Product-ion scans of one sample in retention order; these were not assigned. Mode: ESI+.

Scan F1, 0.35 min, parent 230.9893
# large (> 30 %)
127.0323; 198.0103; 212.0058
# medium (10–30 %)
97.9894; 102.0537; 116.0728; 142.0887; 142.9641; 152.0728; 160.9863; 167.9988; 172.0613; 174.9919; 175.0552; 176.0390; 184.9702; 185.0514; 185.0896; 186.0492; 186.1010; 187.0705; 187.9594; 188.0380; 189.0010; 196.0111; 199.0143; 201.9810; 204.0259; 207.0209; 208.0617; 212.9994; 213.0361; 217.9623; 229.1042; 229.1553; 230.9917

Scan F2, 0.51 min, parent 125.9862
# large (> 30 %)
84.9598
# medium (10–30 %)
116.0296
# small (≤ 10 %)
98.8829; 116.9318; 125.9873

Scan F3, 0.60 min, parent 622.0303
# large (> 30 %)
622.0269
# medium (10–30 %)
290.0951; 540.0001
# small (≤ 10 %)
170.9696; 182.9610; 219.9277; 229.9105; 243.9328; 245.9329; 249.9276; 267.9066; 278.9318; 287.9479; 289.9436; 315.9577; 329.9608; 331.9489; 333.0038; 347.9648; 353.1776; 365.1388; 370.9842; 373.0412; 373.2179; 373.9480; 390.3332; 391.9793; 393.9767; 394.8472; 413.9741; 415.9756; 456.9458; 477.5830; 514.5807; 520.9420; 521.4649

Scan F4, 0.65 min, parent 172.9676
# large (> 30 %)
162.0059; 171.0405
# medium (10–30 %)
84.9574; 128.0239; 134.9440; 143.9946; 149.9383; 150.0191; 155.1046; 162.0375
# small (≤ 10 %)
102.9748; 120.9826; 122.0191; 125.9935; 132.0022; 156.9665

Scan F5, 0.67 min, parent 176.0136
# large (> 30 %)
87.9558; 116.0755; 125.0125; 152.9594; 156.9624; 158.0033; 173.0350; 176.0148
# medium (10–30 %)
120.9510; 132.0342; 150.0156; 170.9611

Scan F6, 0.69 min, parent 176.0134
# large (> 30 %)
157.9620; 158.0007; 176.0095
# medium (10–30 %)
84.9604; 85.0637; 116.9768; 129.9802; 131.0042; 132.0242; 134.9382; 145.0496; 168.0314; 170.9613

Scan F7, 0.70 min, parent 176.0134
# large (> 30 %)
125.0008; 156.9624; 157.9979; 176.0123
# medium (10–30 %)
108.0238; 116.9751; 121.9493; 129.0166; 130.0074; 132.9586; 138.9519; 141.9549; 144.0306; 152.9656; 159.0126; 160.0746; 162.0319; 164.0303; 165.0036; 166.9323

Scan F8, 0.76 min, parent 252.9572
# large (> 30 %)
234.9516
# medium (10–30 %)
203.9783; 235.9577
# small (≤ 10 %)
105.0118; 124.9901; 149.1334; 174.9854; 196.9600; 198.9154; 201.1396; 213.9237; 216.9210; 217.9073; 218.9398; 218.9583; 220.9745; 227.2325; 229.9038; 231.9398; 234.9041; 236.8899; 236.9246; 243.0553; 251.2073

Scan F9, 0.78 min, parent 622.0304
# large (> 30 %)
622.0284
# medium (10–30 %)
539.9935
# small (≤ 10 %)
182.9741; 227.9198; 245.0269; 289.9428; 314.8560; 318.8733; 329.9350; 367.1844; 368.1704; 384.8105; 393.9586; 395.8626; 413.9781; 433.9791; 435.8596; 446.0671; 447.7599; 453.9648; 455.9933; 467.8369; 475.9862; 501.7629; 524.7570; 534.7862; 541.0142; 542.6551; 546.7777; 558.0151; 574.6853; 575.0504; 586.7470; 586.9670; 598.7047; 602.0331

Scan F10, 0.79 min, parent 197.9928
# large (> 30 %)
174.9708
# medium (10–30 %)
84.9559; 125.9893; 137.0617; 139.0446; 140.0326; 153.0388; 156.9613; 167.0397; 176.0097; 177.9887; 184.9644; 192.9814; 194.9808
# small (≤ 10 %)
106.9854; 146.0225; 156.0306; 158.9958; 174.9452; 175.9744; 176.9676; 180.9470; 180.9898

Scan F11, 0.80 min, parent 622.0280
# large (> 30 %)
622.0303
# medium (10–30 %)
539.9957
# small (≤ 10 %)
120.0468; 246.9242; 248.9183; 255.9267; 267.9450; 288.9000; 289.9405; 290.9250; 331.9495; 349.9889; 351.9590; 367.1869; 393.8373; 393.9636; 394.2109; 414.9611; 428.3845; 455.9919; 456.9836; 460.8229; 461.0547; 478.9886; 493.2854; 497.3290; 498.8210; 508.2535; 516.7558; 519.9982; 520.9661; 525.9910; 553.3065; 582.4846; 592.8489; 602.0226

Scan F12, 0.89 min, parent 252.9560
# large (> 30 %)
234.9502
# medium (10–30 %)
117.0280; 209.9059; 213.9252; 216.9326; 224.9395; 235.9373; 248.9953; 250.8655
# small (≤ 10 %)
86.0983; 105.0341; 136.0093; 150.0825; 194.0858; 199.9324; 212.9505; 217.9415; 231.9358; 232.0457; 235.9115

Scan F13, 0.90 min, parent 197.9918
# large (> 30 %)
174.9725
# medium (10–30 %)
158.0072; 176.0089; 179.1133; 192.9833
# small (≤ 10 %)
84.9600; 116.0055; 128.0169; 128.0579; 128.9520; 135.9443; 137.1301; 138.9567; 150.9344; 151.0327; 156.9601; 158.9619; 165.0147; 167.0387; 173.9861; 175.9668; 175.9898; 176.0378; 176.9801; 186.0367; 188.9711; 192.0047

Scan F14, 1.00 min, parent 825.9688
# large (> 30 %)
825.9623
# medium (10–30 %)
693.9503; 822.0429
# small (≤ 10 %)
172.0388; 185.9423; 200.9380; 232.9230; 245.9394; 263.9044; 275.8834; 287.8800; 304.9509; 337.8997; 357.9187; 359.9044; 391.9315; 441.9852; 459.8904; 468.9348; 469.9071; 479.9237; 480.1765; 508.1512; 540.1018; 565.9656; 577.9625; 581.9347; 582.9463; 593.7537; 650.8411; 684.7515; 690.7751; 711.9636; 810.6081; 821.9849; 823.1340

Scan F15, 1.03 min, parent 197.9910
# large (> 30 %)
168.9271; 174.9714
# medium (10–30 %)
114.9723; 128.9504; 138.9516; 152.9979; 174.0271; 176.0031; 179.0791; 188.9701; 193.9788
# small (≤ 10 %)
156.9517; 175.9640; 176.9775; 192.9930; 194.9964

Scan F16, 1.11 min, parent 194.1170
# large (> 30 %)
194.1194
# medium (10–30 %)
135.0449
# small (≤ 10 %)
117.9963; 120.0905; 136.9504; 148.9767; 152.9936; 161.0368; 166.9850; 167.0163; 169.9767; 170.0415; 171.0590; 172.9702; 191.0611

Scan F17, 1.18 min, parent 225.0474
# large (> 30 %)
146.0608; 172.0419; 177.9786; 184.9702
# medium (10–30 %)
97.0277; 105.0280; 116.9861; 117.9853; 128.0161; 141.9603; 142.0201; 153.0013; 156.9724; 158.9930; 159.9666; 162.9934; 164.0725; 165.0515; 167.0705; 174.0235; 177.0043; 179.0845; 180.1284; 184.9946; 187.0278; 193.0361; 204.0555; 206.0380; 207.9816; 214.9767; 220.0241

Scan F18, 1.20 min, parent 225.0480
# large (> 30 %)
146.0598; 172.0398; 184.9695; 220.0311
# medium (10–30 %)
108.9477; 116.9861; 117.9826; 128.9833; 137.0287; 139.1178; 141.9606; 156.9646; 158.9960; 159.9715; 162.0303; 165.0085; 170.9939; 173.0081; 174.9834; 177.0090; 180.0379; 182.9771; 183.9882; 185.9749; 186.9633; 195.0123; 203.9942; 204.8774; 205.0343; 209.1180; 214.0108; 214.0405; 217.8454; 221.0316; 221.9982

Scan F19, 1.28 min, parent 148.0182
# large (> 30 %)
91.0552; 97.0036; 114.9560; 119.0435; 130.0083; 134.9836; 148.0164
# medium (10–30 %)
102.9519; 105.0351; 120.0265; 123.9664; 130.0878

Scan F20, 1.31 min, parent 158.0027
# large (> 30 %)
106.9900; 125.0039; 142.9834
# medium (10–30 %)
90.9752; 98.9779; 106.9653; 113.9622; 116.9801; 118.9594; 133.9756; 134.9848; 148.0363; 152.9946; 153.9529
# small (≤ 10 %)
95.9726; 97.9677; 135.9343

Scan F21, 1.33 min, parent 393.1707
# large (> 30 %)
190.0851; 232.0969; 393.1694
# medium (10–30 %)
147.0437; 171.0678; 189.0791; 232.0696; 234.1088; 292.0723; 371.0678
# small (≤ 10 %)
103.9648; 113.1287; 151.1148; 163.0623; 185.0145; 189.0301; 190.0411; 215.0146; 217.0063; 232.0177; 297.0360; 300.9111; 305.0972; 321.1696; 327.1523; 331.1272; 343.0408; 345.9039; 348.7126; 357.1338; 371.4306; 373.1670; 377.8934; 379.3638; 390.6959; 391.1820

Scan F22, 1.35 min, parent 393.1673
# large (> 30 %)
232.0982; 234.1120
# medium (10–30 %)
189.0789; 190.0890; 393.1713
# small (≤ 10 %)
85.0275; 85.1030; 127.0380; 131.0151; 133.9998; 148.0411; 158.9976; 175.0603; 175.0759; 177.1288; 195.0694; 195.1368; 196.1386; 200.0697; 219.0665; 245.0973; 252.9713; 267.0754; 273.0545; 283.3161; 293.1091; 305.0489; 332.4084; 342.9743; 364.7176; 376.1259; 385.1037; 390.9080; 391.0594; 391.0950; 391.1595

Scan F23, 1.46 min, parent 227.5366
# large (> 30 %)
147.0432; 158.9943; 175.0350; 214.0599
# medium (10–30 %)
106.0308; 119.0487; 123.1182; 129.9460; 132.9561; 133.9624; 142.9673; 143.0473; 149.0575; 152.9968; 163.9672; 166.9555; 174.9700; 176.1111; 181.9483; 184.9689; 186.9544; 187.0356; 192.9754; 197.0232; 201.0495; 201.0867; 202.0343; 202.9157; 204.9706; 207.9784; 213.9884; 219.0164

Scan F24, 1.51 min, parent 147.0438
# large (> 30 %)
147.0419
# medium (10–30 %)
119.0454
# small (≤ 10 %)
91.0532; 102.9703; 123.9986; 129.9917; 130.0069

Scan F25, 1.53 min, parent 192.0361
# large (> 30 %)
137.0600; 165.0530; 167.9835; 177.0418; 183.9490; 192.0342
# medium (10–30 %)
116.9858; 126.9518; 135.9586; 138.9495; 152.9541; 158.9944; 165.0021; 165.0237; 166.0119; 177.0043; 178.0027; 178.0510; 185.9638; 186.9362
# small (≤ 10 %)
177.2053

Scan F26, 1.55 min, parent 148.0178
# large (> 30 %)
119.0475; 130.0050; 148.0195
# medium (10–30 %)
92.0578; 95.0839; 97.9946; 117.0334; 129.9788

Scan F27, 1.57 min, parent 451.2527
# large (> 30 %)
202.0868; 208.0643; 218.0819; 230.1183; 235.1684; 253.1793; 272.1298; 290.1366
# medium (10–30 %)
106.0761; 120.9457; 160.0736; 172.0751; 176.1139; 177.1282; 189.1640; 217.1582; 225.0805; 236.1743; 242.0765; 242.1196; 273.1333; 288.0426; 406.0866; 449.1679; 449.2617
# small (≤ 10 %)
85.0079; 135.1120; 147.0439; 153.0856; 161.1372; 180.1782; 229.9415; 233.0703; 270.1500; 290.9478; 432.8621

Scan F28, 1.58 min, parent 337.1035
# large (> 30 %)
147.0454; 337.1035
# small (≤ 10 %)
84.0790; 114.9985; 119.0373; 140.0699; 147.0237; 147.1128; 161.0582; 173.8589; 177.0519; 183.0743; 195.0704; 201.8376; 202.9960; 205.1027; 215.1124; 227.0794; 243.9648; 258.0496; 261.0308; 272.9293; 278.0290; 294.8615; 294.8955; 300.0836; 300.1508; 301.0366; 312.9346; 315.0753; 318.1389; 319.0388; 319.1194; 331.2140; 335.1475; 335.1817

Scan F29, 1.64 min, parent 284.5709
# large (> 30 %)
163.0392; 273.0616
# medium (10–30 %)
143.0016; 264.0574
# small (≤ 10 %)
109.0282; 127.0317; 134.9949; 145.0301; 161.0166; 164.0412; 170.0226; 179.0301; 191.0297; 192.0341; 198.9477; 200.0291; 200.9784; 201.0056; 202.9859; 217.0937; 219.0227; 221.9696; 236.1017; 237.0248; 242.0094; 248.0175; 252.9807; 261.0090; 262.9347; 265.0482; 272.9226; 275.0638; 279.0185; 282.0670; 282.3413; 283.0137

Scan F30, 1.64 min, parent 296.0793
# large (> 30 %)
163.0381; 273.0623
# medium (10–30 %)
219.0155; 264.0563; 291.0373
# small (≤ 10 %)
112.9889; 119.0498; 128.9864; 131.0018; 143.0022; 146.9962; 149.0119; 156.0239; 158.9962; 161.0128; 162.9883; 164.0393; 179.0222; 189.0065; 192.0371; 201.0046; 203.0259; 205.0450; 207.0200; 221.0356; 226.0362; 230.0506; 237.0274; 242.0380; 255.0491; 274.0613; 275.0603; 279.0163; 282.0682; 285.0690; 296.0760

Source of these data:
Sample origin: Citrus sinensis
Mass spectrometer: maXis 4G
Preparation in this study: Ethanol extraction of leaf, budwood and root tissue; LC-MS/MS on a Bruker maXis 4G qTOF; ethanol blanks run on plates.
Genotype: rootstock Swingle
Strain: Hamlin scion
Extract: ethanol
Setting: orchard grove
Material: Roots
Health: Survivor
Disease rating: 1
Project: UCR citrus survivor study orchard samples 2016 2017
